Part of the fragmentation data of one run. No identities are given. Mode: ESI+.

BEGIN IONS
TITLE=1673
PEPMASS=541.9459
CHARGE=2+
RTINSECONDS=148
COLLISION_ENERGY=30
130.1686 34
133.0860 46
136.1865 30
173.6252 31
177.4377 40
210.7507 30
214.6193 100
214.6299 57
302.7904 52
391.1844 34
456.0253 28
497.6956 32
501.6669 32
547.1187 37
783.5076 32
794.1779 33
835.4185 31
855.0198 29
END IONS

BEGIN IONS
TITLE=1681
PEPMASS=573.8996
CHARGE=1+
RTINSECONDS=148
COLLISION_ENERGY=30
115.8970 83
127.1695 91
137.0531 100
153.1637 79
158.1969 74
END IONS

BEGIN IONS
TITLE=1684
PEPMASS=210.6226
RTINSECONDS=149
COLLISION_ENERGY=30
52.0663 47
54.0419 51
61.9962 56
64.9796 64
120.9053 60
128.0194 88
142.0010 56
149.0596 100
156.8755 56
170.0660 91
END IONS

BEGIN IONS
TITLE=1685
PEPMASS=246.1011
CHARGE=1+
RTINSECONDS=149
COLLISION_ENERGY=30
177.0795 100
223.0692 86
END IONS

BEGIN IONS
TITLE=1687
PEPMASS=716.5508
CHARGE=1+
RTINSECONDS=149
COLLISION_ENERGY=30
66.9758 26
70.0848 23
77.9597 26
81.0215 24
89.0600 88
90.0769 26
94.9651 25
103.8859 27
105.9472 28
114.9571 30
133.0856 100
283.8177 27
302.7952 38
401.0337 29
477.9969 33
END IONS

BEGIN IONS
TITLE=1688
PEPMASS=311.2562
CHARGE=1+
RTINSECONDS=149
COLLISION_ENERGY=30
75.8739 9
76.9347 10
115.0225 9
133.0285 10
140.8269 8
148.0235 8
188.1897 10
210.9869 100
273.0812 9
302.7833 19
302.7999 18
311.2543 10
END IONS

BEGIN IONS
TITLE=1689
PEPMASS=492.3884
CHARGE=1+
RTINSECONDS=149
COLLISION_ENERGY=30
60.0818 14
62.0628 22
119.0721 14
211.1237 100
211.1365 51
228.9373 19
302.7931 33
363.1681 16
END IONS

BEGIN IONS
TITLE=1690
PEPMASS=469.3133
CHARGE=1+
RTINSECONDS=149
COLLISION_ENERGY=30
58.9002 13
60.0369 13
89.0600 21
100.8631 13
212.2352 100
302.7912 29
315.7717 14
444.7271 14
469.3130 80
END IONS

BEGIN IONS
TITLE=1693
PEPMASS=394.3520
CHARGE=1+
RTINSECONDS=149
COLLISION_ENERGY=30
62.0162 54
65.0614 47
149.8148 51
214.7623 47
289.1941 48
302.7917 100
END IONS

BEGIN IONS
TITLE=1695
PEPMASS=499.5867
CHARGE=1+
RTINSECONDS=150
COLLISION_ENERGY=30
53.0530 12
60.9126 13
62.0693 20
62.0712 16
68.9924 12
95.0526 14
210.9773 44
210.9899 100
244.0662 15
265.8227 14
302.7999 28
387.0427 13
END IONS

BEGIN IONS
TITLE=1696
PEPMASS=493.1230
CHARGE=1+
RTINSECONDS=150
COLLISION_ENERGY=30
62.0694 13
185.0619 9
207.0226 10
211.0292 100
302.7959 23
303.2350 10
315.1315 8
331.6812 9
349.2222 9
END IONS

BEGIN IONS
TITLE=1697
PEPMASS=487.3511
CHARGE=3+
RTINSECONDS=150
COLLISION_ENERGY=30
102.9080 23
116.3520 25
125.7291 23
211.0183 42
214.6160 35
214.6268 67
249.9300 22
319.8662 23
342.4793 23
346.3323 100
403.8014 26
496.0492 25
564.9126 27
581.6608 25
628.0475 28
663.1710 28
684.7952 28
1330.1075 27
END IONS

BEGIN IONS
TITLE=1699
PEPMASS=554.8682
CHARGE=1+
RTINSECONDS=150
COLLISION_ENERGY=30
61.9954 20
77.0974 24
90.8728 24
126.1375 25
131.0011 23
214.1240 100
302.7930 32
326.3562 25
332.3065 30
436.4575 24
END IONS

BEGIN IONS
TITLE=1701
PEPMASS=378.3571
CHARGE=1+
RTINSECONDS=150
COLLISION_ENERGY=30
62.9847 40
91.9359 43
214.0961 44
214.9532 100
214.9642 82
304.7040 56
END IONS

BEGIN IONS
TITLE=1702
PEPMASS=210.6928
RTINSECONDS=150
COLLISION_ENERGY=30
59.0498 53
68.1012 43
79.8940 46
87.0443 48
107.0699 47
128.0194 100
149.0594 88
170.0664 50
208.8957 42
END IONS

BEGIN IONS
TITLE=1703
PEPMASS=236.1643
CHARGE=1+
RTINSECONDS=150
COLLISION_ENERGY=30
59.9428 36
86.0089 41
131.9677 39
136.1062 40
150.8404 46
194.7950 42
214.2150 38
236.1635 100
END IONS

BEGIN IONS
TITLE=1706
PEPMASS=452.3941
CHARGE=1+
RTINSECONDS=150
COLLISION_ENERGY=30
91.9129 87
133.0857 100
146.8371 90
169.9569 77
230.2667 84
233.9626 98
385.7126 95
END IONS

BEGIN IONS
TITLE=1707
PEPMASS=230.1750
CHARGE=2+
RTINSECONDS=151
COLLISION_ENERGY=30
53.9768 22
55.8668 22
59.9307 22
61.9827 24
82.0851 21
104.3962 19
126.9798 19
141.7024 20
146.6771 22
151.2497 20
171.8355 21
192.9972 25
195.1375 33
215.2443 72
230.1750 100
258.8408 22
265.8626 21
350.2894 22
END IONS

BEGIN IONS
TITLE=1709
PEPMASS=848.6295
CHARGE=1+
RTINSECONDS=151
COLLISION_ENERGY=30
82.9116 69
89.0598 100
117.0232 71
125.0682 75
164.8451 66
166.9522 64
187.9057 66
275.9966 79
302.7938 90
688.8248 80
END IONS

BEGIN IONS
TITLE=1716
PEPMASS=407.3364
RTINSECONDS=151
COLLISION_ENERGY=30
58.0451 17
62.0649 28
108.0712 19
211.0640 82
211.0765 100
211.0830 27
302.7914 63
388.7256 24
401.0629 26
END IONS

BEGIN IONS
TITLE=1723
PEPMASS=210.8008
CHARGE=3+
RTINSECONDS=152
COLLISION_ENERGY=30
61.5951 21
62.0128 19
96.8816 19
120.4831 23
121.8318 20
128.0188 23
147.9288 19
149.0593 40
165.2562 19
212.8760 100
215.0617 20
215.2402 19
220.4669 19
223.1467 22
233.9630 20
244.2194 20
302.7900 32
306.6275 19
END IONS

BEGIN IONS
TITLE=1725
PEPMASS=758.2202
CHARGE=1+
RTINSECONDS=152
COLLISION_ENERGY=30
62.9458 68
182.8783 77
184.8853 65
186.1388 75
196.0888 62
265.7857 67
302.7818 100
302.7996 81
382.7499 92
522.2726 84
561.3264 77
701.7139 80
END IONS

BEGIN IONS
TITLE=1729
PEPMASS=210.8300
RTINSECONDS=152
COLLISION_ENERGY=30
56.0294 25
114.1007 29
123.0802 32
128.0190 90
147.0496 45
149.0594 100
177.0631 31
200.1969 29
END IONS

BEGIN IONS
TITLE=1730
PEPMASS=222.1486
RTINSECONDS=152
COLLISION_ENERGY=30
54.0464 20
76.8992 21
85.0973 22
180.1009 22
222.1482 100
END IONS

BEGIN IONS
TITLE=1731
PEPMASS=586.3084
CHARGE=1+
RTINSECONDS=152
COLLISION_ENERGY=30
207.9041 47
219.2554 51
234.2712 46
275.7202 57
284.3321 55
302.7901 100
459.2478 77
467.7949 55
END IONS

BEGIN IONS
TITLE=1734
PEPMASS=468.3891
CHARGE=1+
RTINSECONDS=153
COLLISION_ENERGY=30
57.9960 23
60.9775 28
70.0732 23
70.0958 23
73.9023 22
74.0222 21
76.9784 28
79.9408 23
89.0599 100
91.1281 23
133.0857 46
140.0855 25
145.8102 23
212.1740 25
267.7673 23
285.3066 25
302.7886 43
END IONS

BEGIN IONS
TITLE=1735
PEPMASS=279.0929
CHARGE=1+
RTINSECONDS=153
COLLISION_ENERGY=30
56.0089 6
62.0368 7
74.9823 5
144.8200 6
149.0228 13
156.0365 6
162.0995 6
211.8736 48
247.7341 6
270.7671 6
279.0928 100
END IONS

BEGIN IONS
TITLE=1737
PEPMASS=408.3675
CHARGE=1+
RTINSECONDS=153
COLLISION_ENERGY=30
74.9091 56
86.0659 53
89.0600 54
120.9003 43
121.9424 50
140.9481 49
169.1108 47
199.9201 65
265.7108 58
280.1315 49
302.7906 100
END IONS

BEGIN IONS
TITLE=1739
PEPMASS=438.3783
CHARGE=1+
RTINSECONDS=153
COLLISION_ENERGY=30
72.0615 21
89.0601 74
129.8711 25
219.7898 22
302.7882 100
355.2661 23
END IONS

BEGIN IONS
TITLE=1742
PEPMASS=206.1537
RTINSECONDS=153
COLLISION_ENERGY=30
62.0131 6
62.0482 6
71.0308 5
105.9468 5
111.1445 5
114.9343 5
117.1392 6
188.1063 7
189.1129 6
206.1536 100
END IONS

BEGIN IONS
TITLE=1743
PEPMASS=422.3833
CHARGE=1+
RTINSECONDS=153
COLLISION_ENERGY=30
63.8955 54
67.0095 51
105.1243 48
302.7951 100
358.8805 57
372.9680 55
386.1759 52
387.3033 52
END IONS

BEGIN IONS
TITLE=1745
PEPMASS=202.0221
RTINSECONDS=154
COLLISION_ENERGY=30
139.0345 13
149.0958 14
167.1061 44
179.0063 100
179.1038 15
202.0221 34
END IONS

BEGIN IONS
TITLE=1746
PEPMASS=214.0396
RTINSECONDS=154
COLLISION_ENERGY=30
61.9900 14
89.0106 12
127.0913 13
170.0691 13
191.0236 100
214.0392 25
END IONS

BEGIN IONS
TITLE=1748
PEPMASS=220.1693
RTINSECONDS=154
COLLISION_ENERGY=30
51.0463 8
145.0777 8
214.8131 23
214.8257 16
220.1694 100
END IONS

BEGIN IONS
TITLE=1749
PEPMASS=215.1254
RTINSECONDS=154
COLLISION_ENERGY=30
183.8319 20
215.1253 100
END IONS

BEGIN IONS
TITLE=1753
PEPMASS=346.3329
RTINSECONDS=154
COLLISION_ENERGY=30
62.0233 74
62.0252 65
172.9506 63
226.9890 50
233.2137 53
235.8530 53
267.1656 54
302.7755 64
302.7949 100
314.3556 57
346.3313 87
END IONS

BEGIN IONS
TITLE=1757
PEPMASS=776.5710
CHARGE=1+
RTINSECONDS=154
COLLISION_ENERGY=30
63.9362 19
89.0602 37
167.1554 18
214.0243 100
249.2015 17
252.3115 21
302.7924 23
526.5721 18
721.5847 23
END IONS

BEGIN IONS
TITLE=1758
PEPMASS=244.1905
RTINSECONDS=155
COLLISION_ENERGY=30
176.1425 66
183.0581 82
192.0135 100
203.9899 83
209.1534 75
END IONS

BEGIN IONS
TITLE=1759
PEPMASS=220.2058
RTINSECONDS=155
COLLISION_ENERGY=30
56.8921 9
58.0012 7
150.1885 7
168.1611 8
201.0209 7
202.1224 8
214.9067 19
220.2057 100
END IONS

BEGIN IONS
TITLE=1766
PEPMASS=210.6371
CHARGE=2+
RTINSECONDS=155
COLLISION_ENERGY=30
53.2546 47
60.1473 44
63.7330 40
77.7222 47
80.2915 44
84.4899 41
89.2511 39
99.8189 45
120.7854 45
128.0191 48
149.0596 65
151.0758 49
214.9574 100
214.9694 79
226.0719 40
304.2076 40
304.5680 41
419.9061 40
END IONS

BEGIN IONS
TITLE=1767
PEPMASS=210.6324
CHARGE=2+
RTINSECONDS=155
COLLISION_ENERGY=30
66.9103 47
87.0444 51
98.3260 44
110.1736 54
112.5322 48
128.0191 73
147.0502 51
165.0603 48
167.9105 48
170.0663 50
179.4632 42
214.6157 61
214.6254 100
214.6360 44
214.9481 68
252.3853 45
290.1086 52
374.2158 44
END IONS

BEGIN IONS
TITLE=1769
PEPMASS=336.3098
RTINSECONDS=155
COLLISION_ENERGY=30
89.0602 76
151.0962 40
241.2173 37
264.2171 34
302.7916 100
END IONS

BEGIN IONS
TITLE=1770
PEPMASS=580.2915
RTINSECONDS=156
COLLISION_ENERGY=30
57.0195 12
62.0579 14
87.0002 11
104.1072 36
111.0107 11
159.0752 11
187.0418 10
211.2379 30
211.2502 100
302.7999 21
305.8988 13
END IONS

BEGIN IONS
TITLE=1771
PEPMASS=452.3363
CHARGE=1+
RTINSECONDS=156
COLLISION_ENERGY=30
70.8786 24
89.0600 54
133.0856 40
179.9584 25
214.8393 100
409.3334 28
END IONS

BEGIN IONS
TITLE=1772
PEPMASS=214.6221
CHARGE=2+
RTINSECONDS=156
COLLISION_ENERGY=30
77.8275 15
88.8238 16
90.5962 16
91.2621 21
211.5197 17
212.0388 44
212.0515 100
302.7836 29
302.8011 21
304.1020 18
353.1006 19
END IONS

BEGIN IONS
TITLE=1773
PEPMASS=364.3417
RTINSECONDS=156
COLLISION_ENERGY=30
88.9203 25
89.0598 28
105.0057 26
106.1338 24
140.1802 30
181.9790 26
199.0596 29
212.0262 31
212.0412 100
212.0585 29
221.7978 26
229.0246 26
255.0403 26
302.7921 43
END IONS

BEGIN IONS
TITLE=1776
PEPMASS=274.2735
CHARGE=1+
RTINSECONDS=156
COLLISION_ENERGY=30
58.9903 2
214.9581 7
256.2633 5
274.2735 100
END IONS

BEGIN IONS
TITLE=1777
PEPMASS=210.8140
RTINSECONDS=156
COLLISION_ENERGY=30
63.0783 46
78.9421 47
80.9186 45
106.9666 47
128.0192 100
147.0502 64
149.0593 86
151.0751 67
171.8776 45
200.2165 54
END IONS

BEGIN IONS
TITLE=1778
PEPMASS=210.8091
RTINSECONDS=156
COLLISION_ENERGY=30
61.9955 57
105.0339 48
128.0190 90
146.9502 38
149.0595 100
150.1299 43
151.0751 58
169.9506 40
END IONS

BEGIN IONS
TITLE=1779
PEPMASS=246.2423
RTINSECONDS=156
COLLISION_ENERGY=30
66.9040 20
71.8930 21
84.9601 23
131.9847 17
174.8136 17
213.9689 51
246.2422 100
END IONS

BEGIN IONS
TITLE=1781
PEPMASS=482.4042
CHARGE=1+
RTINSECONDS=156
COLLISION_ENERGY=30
50.9165 14
55.9822 15
76.9077 16
89.0600 80
133.0857 36
210.8396 30
210.8482 67
210.8610 100
302.7920 50
384.3318 17
406.4117 17
END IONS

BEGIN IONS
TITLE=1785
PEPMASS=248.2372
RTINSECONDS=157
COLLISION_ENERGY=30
54.9388 14
58.9184 15
148.0522 14
213.9227 22
245.9420 15
248.2369 100
END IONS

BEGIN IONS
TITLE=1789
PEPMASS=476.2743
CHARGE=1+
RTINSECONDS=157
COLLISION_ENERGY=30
61.0223 31
77.8787 26
83.0225 25
97.0719 27
109.0208 29
115.8881 28
214.8342 31
215.1089 100
275.0249 29
302.7961 38
343.3425 30
433.2304 96
END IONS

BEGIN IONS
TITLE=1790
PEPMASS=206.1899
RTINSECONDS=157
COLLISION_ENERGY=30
51.0640 5
52.9156 6
87.0905 6
133.1690 6
143.0355 7
206.1900 100
END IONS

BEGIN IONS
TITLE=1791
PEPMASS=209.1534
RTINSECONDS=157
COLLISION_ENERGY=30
60.0231 41
84.9601 46
89.0600 43
90.1084 35
167.0452 38
197.9367 40
209.1536 100
END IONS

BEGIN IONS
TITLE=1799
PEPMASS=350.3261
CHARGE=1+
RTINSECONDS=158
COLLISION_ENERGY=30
62.0306 15
67.0532 12
77.0225 13
86.8887 13
89.0601 14
96.9261 13
147.1437 14
212.0941 100
302.7929 31
END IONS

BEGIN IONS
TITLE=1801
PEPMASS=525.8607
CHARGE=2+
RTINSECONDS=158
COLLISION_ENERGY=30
89.0600 17
124.1799 11
133.0859 18
155.9439 11
162.7970 11
193.0265 11
200.4240 13
210.7793 29
210.7914 100
220.7215 12
251.3030 11
302.7823 13
302.7973 23
438.7549 12
636.0886 11
636.1548 14
931.4831 11
949.9017 12
END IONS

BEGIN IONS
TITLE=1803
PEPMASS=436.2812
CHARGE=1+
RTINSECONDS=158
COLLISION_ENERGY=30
53.0696 56
104.0633 60
121.0889 57
133.9804 60
137.8993 57
250.7718 57
278.9729 72
302.7855 100
302.8015 67
311.0419 59
357.8079 66
399.8524 73
416.3025 77
END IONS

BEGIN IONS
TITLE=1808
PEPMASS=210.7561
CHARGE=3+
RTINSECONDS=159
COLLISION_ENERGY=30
50.2739 30
53.5381 28
128.0190 82
147.0500 38
149.0593 59
158.3999 26
162.7727 25
171.9091 25
204.2471 32
214.7941 100
225.4238 24
238.6452 27
252.2791 27
302.7953 42
323.4746 28
594.4333 43
END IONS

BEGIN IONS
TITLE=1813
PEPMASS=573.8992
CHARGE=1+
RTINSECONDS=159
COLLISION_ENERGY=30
50.9838 51
78.0883 54
200.1593 57
214.9657 100
303.9963 56
455.7686 61
509.8810 59
555.0807 64
END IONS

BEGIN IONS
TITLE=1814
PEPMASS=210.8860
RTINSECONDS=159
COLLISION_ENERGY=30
105.0338 37
123.0806 32
128.0193 100
128.9180 32
147.0502 73
149.0597 50
151.0350 35
165.0601 34
END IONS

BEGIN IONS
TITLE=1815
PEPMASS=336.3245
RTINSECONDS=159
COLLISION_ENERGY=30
78.9023 45
89.0602 100
136.1595 50
151.0961 64
167.1181 46
302.7911 85
END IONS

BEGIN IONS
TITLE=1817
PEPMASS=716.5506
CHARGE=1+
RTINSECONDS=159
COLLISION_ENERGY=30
62.0158 41
89.0600 100
92.8571 28
107.9297 31
114.0804 28
116.8358 30
133.0856 78
255.1279 30
302.7883 61
534.2704 35
541.4241 37
561.5490 35
592.8238 36
607.8970 37
633.3452 34
660.7133 39
END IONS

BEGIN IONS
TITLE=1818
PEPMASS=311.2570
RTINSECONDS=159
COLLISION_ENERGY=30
59.9096 77
61.9920 82
145.9043 100
146.9950 90
153.8386 82
233.9764 82
302.7933 96
END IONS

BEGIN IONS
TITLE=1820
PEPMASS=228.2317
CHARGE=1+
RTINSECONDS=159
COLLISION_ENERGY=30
53.0076 14
84.9602 20
99.0809 12
101.9552 16
156.9333 13
160.1473 15
163.9649 40
205.0389 33
228.2318 100
END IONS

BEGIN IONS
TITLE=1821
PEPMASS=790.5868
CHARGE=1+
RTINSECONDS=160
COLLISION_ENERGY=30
82.0754 28
93.0675 32
108.0199 31
182.1144 31
302.7923 100
609.2849 35
END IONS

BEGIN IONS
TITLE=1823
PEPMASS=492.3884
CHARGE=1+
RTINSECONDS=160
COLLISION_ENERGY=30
51.0605 14
62.0637 16
177.8744 15
179.0496 15
196.8285 16
211.1222 28
211.1312 100
211.1449 57
214.9623 14
302.7916 45
390.3757 15
409.0660 15
438.9776 15
END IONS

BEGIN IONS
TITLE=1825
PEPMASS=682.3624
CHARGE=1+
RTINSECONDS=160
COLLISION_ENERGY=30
55.0435 28
74.0811 26
77.0185 27
102.8562 27
302.7947 100
316.0353 30
439.7090 31
446.2259 29
END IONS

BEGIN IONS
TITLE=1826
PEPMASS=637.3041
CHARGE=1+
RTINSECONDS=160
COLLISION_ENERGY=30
143.9065 27
299.6882 25
302.7959 100
337.0211 51
439.8877 28
525.1768 56
535.4686 27
546.5323 25
581.2426 41
592.6342 36
594.2657 27
595.7770 28
END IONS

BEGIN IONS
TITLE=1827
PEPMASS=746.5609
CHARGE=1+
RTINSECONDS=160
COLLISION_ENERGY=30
52.0378 36
78.0679 43
79.0275 39
89.0599 100
133.0856 46
170.1975 39
302.7966 78
309.3105 45
320.2350 37
337.6637 38
380.6655 45
513.6901 36
560.4436 47
END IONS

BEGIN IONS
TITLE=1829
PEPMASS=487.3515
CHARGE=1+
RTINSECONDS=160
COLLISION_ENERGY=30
54.9083 11
62.0606 19
69.0602 12
70.0847 11
80.0739 12
101.8925 11
109.9860 12
118.8540 12
137.0061 12
155.0098 13
302.7887 33
315.7312 13
346.3324 100
389.9326 14
453.8996 11
END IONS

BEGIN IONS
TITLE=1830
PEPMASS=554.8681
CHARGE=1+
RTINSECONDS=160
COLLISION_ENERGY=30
89.1011 27
98.9565 26
214.1308 100
262.7336 28
276.1064 27
280.7535 27
302.7933 33
386.0309 24
426.7972 34
442.4853 29
END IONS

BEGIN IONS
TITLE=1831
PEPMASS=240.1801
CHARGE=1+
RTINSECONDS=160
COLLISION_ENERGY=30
62.0850 49
73.0289 46
89.0600 100
133.0856 49
195.1223 87
210.7503 84
217.0388 62
END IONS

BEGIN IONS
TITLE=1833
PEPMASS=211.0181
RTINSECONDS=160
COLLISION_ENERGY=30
77.0091 25
77.0472 24
81.9952 29
89.0862 27
128.0193 81
146.0297 27
147.0500 70
149.0593 100
151.0752 42
185.9897 32
END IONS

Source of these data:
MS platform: Thermo Q Exactive HF-X Orbitrap
Run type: pooled QC
Method: data-dependent MS2, positive mode
Run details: chromatography: Reversed phase; Thermo Accucore C30 (150 x 2.1mm,2.6um); material: Hep3B Cells
Title: Hep3B PNPLA3 wild type and PNPLA3(I148M) lipidomics
